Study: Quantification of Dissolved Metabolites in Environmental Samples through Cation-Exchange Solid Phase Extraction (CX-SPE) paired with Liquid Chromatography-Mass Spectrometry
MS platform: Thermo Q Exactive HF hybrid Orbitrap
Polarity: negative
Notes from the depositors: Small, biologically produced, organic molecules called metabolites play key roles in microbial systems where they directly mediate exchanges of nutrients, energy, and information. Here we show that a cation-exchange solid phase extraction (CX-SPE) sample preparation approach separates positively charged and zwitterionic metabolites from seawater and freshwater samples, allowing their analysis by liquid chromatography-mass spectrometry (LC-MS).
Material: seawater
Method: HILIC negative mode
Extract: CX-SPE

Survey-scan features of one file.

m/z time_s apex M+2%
241.218 131 4.0e4 -
201.089 131 3.7e4 -
198.954 131 3.6e4 -
174.970 132 4.9e4 -
91.039 132 4.1e4 -
101.035 132 3.8e4 -
185.082 133 2.5e5 -
153.981 133 2.1e5 -
92.021 133 1.6e5 -
93.018 133 1.1e5 -
229.051 133 9.1e4 -
192.042 133 8.7e4 -
93.020 133 3.8e4 -
159.067 134 2.6e5 -
256.029 134 2.4e5 -
93.008 134 1.8e5 -
166.081 134 1.7e5 -
116.024 134 1.5e5 -
108.019 134 1.2e5 -
163.040 134 9.0e4 -
224.093 134 8.7e4 -
158.072 134 8.1e4 -
164.071 134 7.7e4 -
225.089 134 7.6e4 -
93.000 134 7.2e4 -
136.040 134 7.1e4 -
117.045 134 6.6e4 -
188.057 134 6.0e4 -
172.070 134 5.7e4 -
147.056 134 5.5e4 -
96.044 134 5.4e4 -
181.051 134 5.4e4 -
199.074 134 5.1e4 -
226.073 134 5.0e4 -
243.100 134 4.7e4 -
150.030 134 4.1e4 -
211.062 134 3.9e4 -
300.980 134 3.8e4 -
317.140 134 3.7e4 -
241.145 135 2.6e5 -
131.071 135 2.5e5 -
137.035 135 2.4e5 -
127.039 135 2.3e5 -
119.049 135 2.2e5 -
154.087 135 2.2e5 -
145.086 135 2.2e5 -
139.092 135 2.1e5 -
155.071 135 1.8e5 -
235.025 135 1.8e5 -
113.023 135 1.8e5 -
192.066 135 1.4e5 -
123.044 135 1.4e5 -
97.065 135 1.4e5 -
61.017 135 1.3e5 -
113.060 135 1.2e5 -
172.040 135 1.2e5 -
127.076 135 1.2e5 -
119.024 135 1.2e5 -
203.093 135 1.1e5 -
141.055 135 1.1e5 -
83.049 135 1.1e5 -
201.113 135 1.1e5 -
185.045 135 1.1e5 -
161.082 135 1.1e5 -
172.097 135 1.0e5 -
125.060 135 8.8e4 -
215.093 135 8.7e4 -
199.061 135 7.4e4 -
233.103 135 7.2e4 -
61.998 135 7.1e4 -
99.044 135 6.6e4 -
158.082 135 6.5e4 -
193.087 135 6.3e4 -
108.044 135 6.2e4 -
151.051 135 5.6e4 -
227.105 135 5.1e4 -
116.071 135 5.0e4 -
154.050 135 4.9e4 -
220.062 135 4.5e4 -
242.105 135 4.4e4 -
83.013 135 4.3e4 -
169.123 135 4.2e4 -
168.066 135 4.2e4 -
221.082 135 4.2e4 -
196.098 135 4.1e4 -
181.062 135 4.0e4 -
125.024 135 3.9e4 -
214.109 135 3.8e4 -
312.171 136 2.8e5 -
168.030 136 2.3e5 -
170.082 136 1.5e5 -
167.053 136 1.4e5 -
151.006 136 1.2e5 -
150.055 136 1.2e5 -
211.097 136 1.0e5 -
212.018 136 8.1e4 -
196.054 136 7.8e4 -
126.055 136 6.6e4 -
194.082 136 4.3e4 -
195.067 136 4.3e4 -
180.067 136 3.8e4 -
240.088 136 3.7e4 -
143.034 137 1.3e5 -
156.066 137 1.0e5 -
103.039 137 4.4e4 -
504.192 137 4.2e4 -
310.131 137 4.0e4 -
178.054 138 5.9e4 -
227.129 139 1.5e5 -
140.071 139 1.2e5 -
88.987 139 5.0e4 -
61.027 140 7.0e4 -
420.171 140 7.0e4 -
138.066 141 2.0e5 -
194.906 141 1.1e5 -
100.003 141 5.0e4 -
118.050 141 4.0e4 -
134.059 141 3.7e4 -
126.019 141 3.7e4 -
136.051 142 2.9e5 -
156.996 142 2.3e5 -
98.024 142 2.2e5 -
61.003 142 1.4e5 -
146.965 142 8.6e4 -
184.109 142 7.8e4 -
312.012 143 7.1e4 -
170.101 143 6.2e4 -
471.944 143 5.9e4 -
257.940 143 4.8e4 -
183.004 143 4.6e4 -
421.170 143 4.3e4 -
225.019 143 4.3e4 -
228.034 144 1.0e5 -
326.188 144 4.1e4 -
393.010 144 4.0e4 -
130.058 144 3.8e4 -
139.937 144 3.7e4 -
227.178 145 5.7e4 -
379.139 145 5.5e4 -
238.072 146 7.7e4 -
128.034 146 7.2e4 -
134.046 146 3.6e4 -
232.925 148 8.4e4 -
170.060 148 4.6e4 -
180.078 149 4.0e4 -
107.024 150 2.4e5 -
146.072 150 2.0e5 -
123.067 150 1.9e5 -
97.040 150 1.5e5 -
111.019 150 1.1e5 -
191.094 150 9.5e4 -
243.100 150 4.8e4 -
242.105 150 4.1e4 -
285.272 150 3.7e4 -
96.044 150 3.7e4 -
137.071 150 3.6e4 -
162.030 150 3.6e4 -
111.055 151 2.6e5 -
65.997 151 2.2e5 -
96.056 151 2.2e5 -
162.067 151 2.1e5 -
138.067 151 1.9e5 -
149.046 151 1.9e5 -
134.071 151 1.9e5 -
108.019 151 1.6e5 -
76.987 151 1.5e5 -
160.051 151 1.3e5 -
69.008 151 1.3e5 -
225.089 151 1.2e5 -
173.046 151 1.1e5 -
104.024 151 1.1e5 -
84.019 151 1.0e5 -
165.078 151 9.2e4 -
204.089 151 8.9e4 -
94.040 151 8.3e4 -
98.035 151 8.1e4 -
76.003 151 7.8e4 -
151.062 151 7.8e4 -
123.019 151 6.8e4 -
139.051 151 6.5e4 -
227.176 151 6.2e4 -
138.030 151 6.0e4 -
237.090 151 5.4e4 -
229.084 151 5.4e4 -
176.057 151 5.0e4 -
200.058 151 4.8e4 -
115.050 151 4.7e4 -
201.089 151 4.5e4 -
193.073 151 4.4e4 -
154.061 151 3.8e4 -
93.008 152 2.5e5 -
144.056 152 2.3e5 -
173.083 152 2.1e5 -
177.078 152 2.1e5 -
135.067 152 2.1e5 -
175.062 152 2.0e5 -
108.056 152 2.0e5 -
189.078 152 1.9e5 -
172.062 152 1.9e5 -
198.078 152 1.9e5 -
116.024 152 1.8e5 -
121.040 152 1.7e5 -
162.078 152 1.7e5 -
184.062 152 1.6e5 -
89.013 152 1.5e5 -
161.083 152 1.5e5 -
161.046 152 1.4e5 -
190.073 152 1.4e5 -
202.074 152 1.3e5 -
119.061 152 1.3e5 -
119.024 152 1.3e5 -
210.079 152 1.2e5 -
146.035 152 1.2e5 -
174.078 152 1.1e5 -
85.040 152 1.0e5 -
133.040 152 1.0e5 -
160.062 152 9.9e4 -
158.047 152 9.8e4 -
156.056 152 9.5e4 -
142.040 152 7.1e4 -
188.057 152 6.9e4 -
191.057 152 6.9e4 -
176.082 152 6.5e4 -
174.067 152 6.1e4 -
94.004 152 6.0e4 -
230.105 152 5.9e4 -
147.031 152 5.7e4 -
179.057 152 5.4e4 -
164.057 152 4.8e4 -
111.008 152 4.5e4 -
139.062 152 4.1e4 -
192.089 152 4.1e4 -
251.105 152 4.0e4 -
96.019 152 3.5e4 -
155.035 153 5.2e4 -
205.073 153 4.0e4 -
140.046 154 6.4e4 -
235.954 154 6.1e4 -
124.059 154 3.9e4 -
88.039 154 3.6e4 -
114.935 155 2.4e5 -
208.934 155 1.9e5 -
131.071 155 8.8e4 -
227.058 155 5.9e4 -
167.053 157 1.2e5 -
155.946 157 3.7e4 -
221.155 158 5.7e4 -
129.030 158 4.3e4 -
218.105 158 4.2e4 -
61.027 159 7.5e4 -
122.071 159 5.7e4 -
176.094 159 4.6e4 -
110.939 159 4.4e4 -
61.116 160 1.1e5 -
286.913 160 5.5e4 -
157.011 160 5.1e4 -
189.089 160 4.7e4 -
223.074 160 4.7e4 -
140.985 160 4.1e4 -
225.077 160 3.8e4 -
167.053 161 1.3e5 -
269.104 161 4.3e4 -
205.050 161 3.8e4 -
61.002 162 2.1e5 -
138.055 162 3.6e4 -
82.960 163 3.9e4 -
100.960 163 3.7e4 -
196.065 164 1.1e5 -
215.010 165 5.4e4 -
88.039 165 4.9e4 -
122.967 166 1.6e5 -
250.145 166 3.7e4 -
207.050 166 3.6e4 -
122.035 167 2.9e5 -
144.056 167 2.1e5 -
65.997 167 2.1e5 -
108.019 167 1.9e5 -
61.017 167 1.3e5 -
125.035 167 1.1e5 -
135.030 167 8.6e4 -
200.173 167 6.6e4 -
165.041 167 5.2e4 -
127.003 167 4.8e4 -
241.085 167 4.8e4 -
150.030 167 4.3e4 -
185.154 167 3.9e4 -
95.024 168 2.7e5 -
90.009 168 2.2e5 -
123.067 168 2.2e5 -
93.008 168 1.8e5 -
134.059 168 5.9e4 -
79.029 169 8.9e4 -
104.024 169 8.6e4 -
136.862 169 5.7e4 -
326.188 169 4.6e4 -
172.142 169 3.6e4 -
153.981 170 1.7e5 -
346.873 170 5.9e4 -
212.134 170 5.7e4 -
134.972 170 3.6e4 -
132.867 171 1.7e5 -
171.831 171 1.0e5 -
81.952 171 9.9e4 -
140.965 172 2.7e5 -
167.836 172 1.3e5 -
134.864 172 1.3e5 -
125.899 172 1.0e5 -
528.004 172 4.9e4 -
527.983 172 4.7e4 -
122.962 172 4.4e4 -
123.901 173 2.4e5 -
339.905 173 1.9e5 -
140.962 173 1.2e5 -
338.993 173 9.1e4 -
302.922 173 8.7e4 -
224.944 173 8.4e4 -
227.170 173 7.2e4 -
348.871 173 6.3e4 -
205.018 173 4.2e4 -
169.834 174 1.7e5 -
201.023 174 1.3e5 -
313.932 174 4.0e4 -
114.068 175 6.7e4 -
122.035 176 2.2e5 -
61.116 176 1.6e5 -
241.218 176 5.0e4 -
147.019 176 4.2e4 -
113.023 177 4.0e4 -
227.105 177 4.0e4 -
241.085 177 4.0e4 -
93.008 178 1.4e5 -
215.093 178 4.8e4 -
229.145 178 4.5e4 -
129.030 178 4.4e4 -
94.997 178 3.9e4 -
115.014 179 4.9e4 -
83.049 179 4.0e4 -
262.914 179 3.9e4 -
260.916 180 4.0e4 -
229.018 180 6.7e4 -
243.088 180 3.7e4 -
76.987 181 1.2e5 -
122.024 181 1.1e5 -
386.183 181 3.8e4 -
164.986 183 5.7e4 -
169.053 184 8.5e4 -
94.004 184 4.0e4 -
126.030 184 3.9e4 -
213.023 185 8.2e4 -
212.134 186 5.0e4 -
207.050 186 4.5e4 -
269.249 186 3.6e4 -
204.089 187 8.6e4 -
215.002 187 5.6e4 -
193.073 187 4.7e4 -
113.060 187 4.4e4 -
144.056 188 2.8e5 -
177.078 188 2.5e5 -
172.062 188 2.5e5 -
162.067 188 2.4e5 -
146.072 188 2.3e5 -
107.024 188 2.3e5 -
138.066 188 2.3e5 -
123.067 188 2.2e5 -
162.078 188 2.1e5 -
134.072 188 2.0e5 -
116.024 188 1.9e5 -
97.040 188 1.7e5 -
190.073 188 1.7e5 -
161.083 188 1.7e5 -
200.094 188 1.4e5 -
156.056 188 1.3e5 -
160.062 188 1.3e5 -
165.078 188 1.1e5 -
191.094 188 1.0e5 -
104.024 188 8.6e4 -
199.074 188 8.4e4 -
110.043 188 8.2e4 -
152.046 188 7.9e4 -
164.082 188 7.9e4 -
237.090 188 7.8e4 -
166.957 188 7.5e4 -
187.073 188 7.4e4 -
174.067 188 7.2e4 -
120.019 188 7.2e4 -
211.074 188 7.1e4 -
122.071 188 7.1e4 -
230.105 188 6.4e4 -
176.057 188 6.2e4 -
95.060 188 5.7e4 -
255.100 188 5.6e4 -
229.084 188 5.4e4 -
150.030 188 5.1e4 -
182.047 188 4.6e4 -
125.071 188 4.3e4 -
288.910 188 4.0e4 -
265.158 188 3.7e4 -
205.073 188 3.7e4 -
196.910 189 6.5e4 -
126.952 189 5.0e4 -
